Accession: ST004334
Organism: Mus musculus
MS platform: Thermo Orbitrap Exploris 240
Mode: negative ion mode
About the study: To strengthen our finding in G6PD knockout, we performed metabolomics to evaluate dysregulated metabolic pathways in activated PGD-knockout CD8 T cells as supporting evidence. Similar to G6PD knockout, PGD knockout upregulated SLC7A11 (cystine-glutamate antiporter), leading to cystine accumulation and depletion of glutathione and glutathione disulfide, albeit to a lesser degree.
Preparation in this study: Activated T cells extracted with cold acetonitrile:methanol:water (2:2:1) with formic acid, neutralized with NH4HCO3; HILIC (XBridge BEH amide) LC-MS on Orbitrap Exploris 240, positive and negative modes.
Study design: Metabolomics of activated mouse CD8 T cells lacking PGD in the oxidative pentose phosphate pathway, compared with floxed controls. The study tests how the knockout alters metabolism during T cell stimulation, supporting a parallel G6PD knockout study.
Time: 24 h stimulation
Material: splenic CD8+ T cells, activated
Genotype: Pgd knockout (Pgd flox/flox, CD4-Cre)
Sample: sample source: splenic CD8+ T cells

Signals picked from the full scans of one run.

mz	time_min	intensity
213.017	7.12	4.1e5
123.902	7.14	6.1e5
134.866	7.14	5.8e5
92.928	7.14	5.6e5
243.028	7.14	4.5e5
152.002	7.14	4.4e5
136.863	7.14	1.6e5
216.981	7.14	9.6e4
136.040	7.14	5.9e4
125.900	7.17	4.6e5
141.017	7.17	4.2e5
121.030	7.17	3.3e5
148.029	7.17	2.9e5
134.895	7.17	2.5e5
170.833	7.17	1.7e5
169.834	7.17	1.7e5
103.040	7.17	1.5e5
167.837	7.17	1.2e5
168.836	7.17	9.8e4
150.026	7.17	9.3e4
129.056	7.17	8.3e4
351.101	7.17	4.8e4
564.139	7.17	4.2e4
198.954	7.17	3.9e4
112.052	7.19	3.8e5
208.935	7.19	2.6e5
224.006	7.19	1.3e5
330.919	7.19	8.3e4
300.040	7.19	5.8e4
96.922	7.19	5.3e4
162.843	7.19	5.3e4
164.840	7.19	5.1e4
173.004	7.19	5.0e4
276.978	7.19	5.0e4
108.902	7.19	4.4e4
124.992	7.19	3.7e4
134.866	7.22	8.0e5
168.837	7.22	7.7e5
132.868	7.22	7.5e5
167.837	7.22	7.1e5
279.039	7.22	7.0e5
216.982	7.22	6.2e5
98.967	7.22	4.9e5
174.828	7.22	4.7e5
94.981	7.22	4.6e5
136.892	7.22	3.8e5
197.808	7.22	3.4e5
208.062	7.22	2.7e5
195.811	7.22	2.6e5
241.120	7.22	2.0e5
199.805	7.22	1.5e5
247.032	7.22	1.5e5
217.021	7.22	1.5e5
210.932	7.22	1.4e5
150.887	7.22	1.3e5
223.029	7.22	1.2e5
152.884	7.22	1.2e5
122.976	7.22	1.2e5
135.895	7.22	1.1e5
183.007	7.22	1.1e5
173.829	7.22	9.8e4
210.843	7.22	9.2e4
268.801	7.22	7.8e4
228.028	7.22	7.8e4
127.948	7.22	7.7e4
162.839	7.22	7.4e4
108.979	7.22	6.8e4
212.033	7.22	6.8e4
102.002	7.22	6.5e4
312.909	7.22	6.2e4
208.845	7.22	6.2e4
160.842	7.22	5.8e4
190.037	7.22	5.6e4
194.046	7.22	5.0e4
270.798	7.22	4.4e4
185.022	7.22	4.0e4
112.986	7.25	3.8e5
121.030	7.25	3.7e5
171.832	7.25	3.1e5
255.233	7.25	3.1e5
136.863	7.25	2.6e5
98.025	7.25	2.5e5
171.139	7.25	2.0e5
250.982	7.25	1.6e5
127.897	7.25	1.5e5
199.170	7.25	1.5e5
243.062	7.25	1.0e5
143.108	7.25	6.5e4
252.979	7.25	5.7e4
144.067	7.25	5.6e4
112.052	7.28	8.3e5
96.970	7.28	6.4e5
265.075	7.28	2.2e5
131.010	7.28	1.4e5
131.035	7.28	1.4e5
115.077	7.28	9.9e4
179.038	7.28	6.7e4
155.002	7.31	2.0e5
157.123	7.31	1.1e5
161.046	7.31	7.3e4
113.025	7.33	1.4e5
129.019	7.33	7.0e4
139.985	7.33	4.9e4
185.155	7.33	4.3e4
135.031	7.36	1.5e5
157.872	7.36	4.0e4
217.003	7.39	9.9e4
114.936	7.39	8.1e4
155.874	7.39	7.0e4
174.828	7.42	4.1e5
227.202	7.42	8.5e4
176.826	7.42	8.3e4
207.051	7.42	5.3e4
198.892	7.42	5.2e4
201.026	7.42	5.1e4
168.836	7.44	7.3e5
121.030	7.44	4.2e5
99.006	7.44	1.2e5
240.970	7.44	1.0e5
116.973	7.44	8.7e4
129.019	7.44	8.3e4
147.947	7.44	7.6e4
180.926	7.44	7.1e4
234.976	7.44	5.8e4
242.967	7.44	5.2e4
246.898	7.44	4.7e4
247.843	7.44	4.3e4
281.055	7.47	1.2e5
196.994	7.47	8.8e4
245.078	7.47	8.5e4
85.029	7.47	7.8e4
188.939	7.47	7.1e4
245.845	7.47	4.1e4
154.947	7.47	4.0e4
228.932	7.47	3.8e4
94.981	7.50	6.8e5
157.037	7.50	6.3e5
172.958	7.50	1.9e5
227.794	7.50	6.0e4
429.628	7.50	4.3e4
452.095	7.50	4.1e4
223.798	7.52	6.0e5
221.801	7.52	3.9e5
225.796	7.52	3.2e5
76.970	7.52	6.5e4
119.017	7.55	2.0e5
194.906	7.55	1.8e5
119.035	7.55	1.6e5
177.040	7.55	1.3e5
348.128	7.55	5.3e4
239.060	7.55	4.3e4
212.835	7.57	3.1e5
216.830	7.57	1.2e5
73.030	7.57	1.2e5
236.977	7.57	5.5e4
214.833	7.60	3.6e5
214.995	7.60	3.3e5
324.086	7.60	1.6e5
114.936	7.60	1.2e5
219.011	7.60	6.7e4
213.186	7.60	3.8e4
245.043	7.62	6.6e4
532.107	7.62	6.1e4
288.109	7.62	3.9e4
193.013	7.65	3.5e5
337.063	7.65	2.4e5
179.019	7.65	1.3e5
75.009	7.65	1.3e5
351.056	7.65	9.2e4
395.020	7.65	9.2e4
114.031	7.65	9.2e4
315.081	7.65	8.2e4
272.954	7.65	7.2e4
239.040	7.65	7.0e4
274.951	7.65	5.1e4
140.010	7.65	4.6e4
97.004	7.67	1.9e5
216.992	7.67	9.9e4
359.043	7.67	5.9e4
116.935	7.67	5.2e4
89.022	7.70	2.5e5
284.983	7.70	5.9e4
149.046	7.74	5.7e4
189.838	7.74	4.2e4
172.830	7.77	3.9e5
231.028	7.77	5.0e4
187.839	7.77	4.9e4
116.929	7.79	2.1e5
136.863	7.79	9.1e4
236.953	7.79	5.2e4
171.027	7.79	4.9e4
171.834	7.79	4.1e4
217.052	7.82	2.1e5
127.001	7.82	1.9e5
174.829	7.82	1.5e5
89.941	7.82	9.6e4
116.973	7.82	7.0e4
181.072	7.82	5.4e4
204.971	7.82	5.3e4
74.962	7.82	4.6e4
202.987	7.82	4.5e4
119.947	7.82	4.2e4
159.023	7.84	1.2e5
180.872	7.84	4.7e4
275.058	7.84	4.6e4
226.083	7.84	3.8e4
246.898	7.86	5.2e4
91.004	7.89	3.7e5
180.926	7.89	6.6e4
248.973	7.91	1.5e5
221.012	7.93	7.0e5
188.939	7.93	1.0e5
216.056	7.93	5.8e4
105.019	7.93	3.6e4
436.952	7.96	4.0e4
112.986	7.98	6.6e5
187.036	7.98	1.3e5
102.957	7.98	5.4e4
117.056	7.98	3.9e4
208.921	7.98	3.7e4
227.691	8.00	1.8e5
251.059	8.00	1.1e5
84.991	8.00	7.7e4
228.932	8.00	6.7e4
328.151	8.00	5.3e4
204.913	8.00	5.2e4
171.947	8.02	1.6e5
307.108	8.02	1.0e5
188.052	8.02	8.7e4
178.874	8.02	5.1e4
219.075	8.02	4.5e4
146.983	8.02	4.1e4
129.017	8.04	8.4e4
244.968	8.04	6.5e4
225.024	8.04	4.3e4
218.072	8.06	4.7e5
121.051	8.06	1.3e5
167.056	8.06	1.2e5
140.986	8.06	7.7e4
277.854	8.06	5.8e4
201.054	8.06	5.1e4
220.976	8.06	4.3e4
411.056	8.06	4.2e4
187.047	8.08	3.1e5
409.060	8.08	9.6e4
190.955	8.08	6.3e4
98.025	8.08	5.9e4
165.023	8.08	4.3e4
283.068	8.08	4.3e4
179.955	8.10	1.3e5
307.099	8.10	7.7e4
91.939	8.10	5.7e4
100.934	8.10	5.2e4
222.012	8.10	5.2e4
217.012	8.10	4.6e4
273.066	8.10	4.2e4
453.024	8.10	3.9e4
243.968	8.11	4.6e5
275.856	8.11	6.8e4
395.065	8.11	6.5e4
266.890	8.11	6.4e4
159.066	8.11	5.1e4
211.082	8.11	4.7e4
479.048	8.11	3.8e4
189.049	8.13	6.2e5
187.037	8.13	1.7e5
298.990	8.13	1.2e5
176.002	8.13	1.1e5
89.018	8.13	1.1e5
89.030	8.13	8.0e4
431.042	8.13	7.5e4
313.023	8.13	5.7e4
268.888	8.13	5.6e4
129.031	8.13	5.2e4
89.039	8.13	4.8e4
132.868	8.15	4.8e5
157.012	8.15	2.0e5
288.986	8.15	2.0e5
270.976	8.15	1.6e5
287.990	8.15	7.0e4
118.005	8.15	7.0e4
423.060	8.15	6.1e4
114.025	8.15	4.3e4
463.053	8.15	4.3e4
155.010	8.15	4.2e4
87.009	8.16	4.7e5
352.104	8.16	2.0e5
179.056	8.16	1.3e5
441.070	8.16	1.1e5
192.998	8.16	1.0e5
463.115	8.16	6.8e4
235.119	8.16	5.4e4
205.053	8.16	4.5e4
186.041	8.16	3.8e4
399.058	8.16	3.7e4
373.083	8.18	4.8e5
227.693	8.18	3.6e5
355.072	8.18	2.4e5
235.045	8.18	1.7e5
331.033	8.18	1.7e5
115.021	8.18	1.6e5
293.034	8.18	1.6e5
174.956	8.18	8.1e4
188.950	8.18	7.7e4
369.067	8.18	7.4e4
222.012	8.18	7.1e4
707.183	8.18	7.1e4
211.009	8.18	6.7e4
389.056	8.18	4.8e4
186.040	8.18	4.8e4
387.077	8.18	4.6e4
186.051	8.18	4.5e4
86.025	8.18	3.8e4
391.049	8.18	3.7e4
498.137	8.18	3.7e4
413.031	8.18	3.7e4
91.004	8.20	6.5e5
201.038	8.20	5.7e5
202.079	8.20	4.4e5
71.014	8.20	2.3e5
165.077	8.20	1.2e5
308.111	8.20	1.2e5
423.122	8.20	7.1e4
353.096	8.20	6.2e4
725.194	8.20	5.9e4
180.042	8.20	5.8e4
269.979	8.20	4.9e4
330.037	8.20	4.9e4
112.986	8.21	7.9e5
379.095	8.21	3.5e5
263.094	8.21	1.6e5
188.093	8.21	8.0e4
76.779	8.21	4.9e4
329.094	8.21	4.8e4
287.036	8.21	4.5e4
148.907	8.21	4.1e4
229.135	8.23	6.0e5
685.201	8.23	5.8e5
177.957	8.23	3.0e5
273.125	8.23	2.0e5
243.081	8.23	1.9e5
703.212	8.23	1.6e5
129.019	8.23	1.0e5
116.035	8.23	9.9e4
374.086	8.23	8.5e4
217.108	8.23	6.9e4
217.034	8.23	4.9e4
191.038	8.23	4.7e4
147.066	8.23	3.7e4
201.058	8.25	4.0e5
130.051	8.25	2.3e5
134.866	8.25	1.5e5
142.051	8.25	1.3e5
287.058	8.25	9.8e4
318.029	8.25	9.1e4
234.049	8.25	5.8e4
667.191	8.25	5.8e4
592.195	8.25	5.2e4
312.003	8.25	4.3e4
262.098	8.25	4.0e4
316.121	8.26	5.8e5
88.041	8.26	4.1e5
570.213	8.26	1.4e5
315.125	8.26	1.4e5
163.018	8.26	1.2e5
187.038	8.26	1.0e5
218.096	8.26	9.8e4
552.202	8.26	9.5e4
146.082	8.26	5.4e4
103.040	8.28	7.6e5
254.080	8.28	5.6e5
218.097	8.28	1.1e5
114.936	8.28	9.9e4
188.972	8.28	8.4e4
200.061	8.28	7.7e4
286.091	8.28	7.3e4
73.030	8.30	1.2e5
146.908	8.30	6.7e4
364.123	8.30	4.8e4
435.198	8.30	4.7e4
151.026	8.31	4.8e5
119.035	8.31	3.3e5
322.077	8.31	1.1e5
509.648	8.31	8.8e4
219.101	8.31	5.1e4
445.199	8.31	5.0e4
276.062	8.31	3.8e4
281.099	8.33	1.7e5
194.046	8.33	9.2e4
268.997	8.33	4.2e4
300.107	8.33	4.1e4
240.085	8.33	4.0e4
150.023	8.33	3.8e4
164.077	8.33	3.7e4
88.041	8.35	4.8e5
125.900	8.35	3.9e5
271.070	8.35	9.3e4
370.135	8.37	2.8e5
164.069	8.37	1.4e5
285.086	8.37	6.7e4
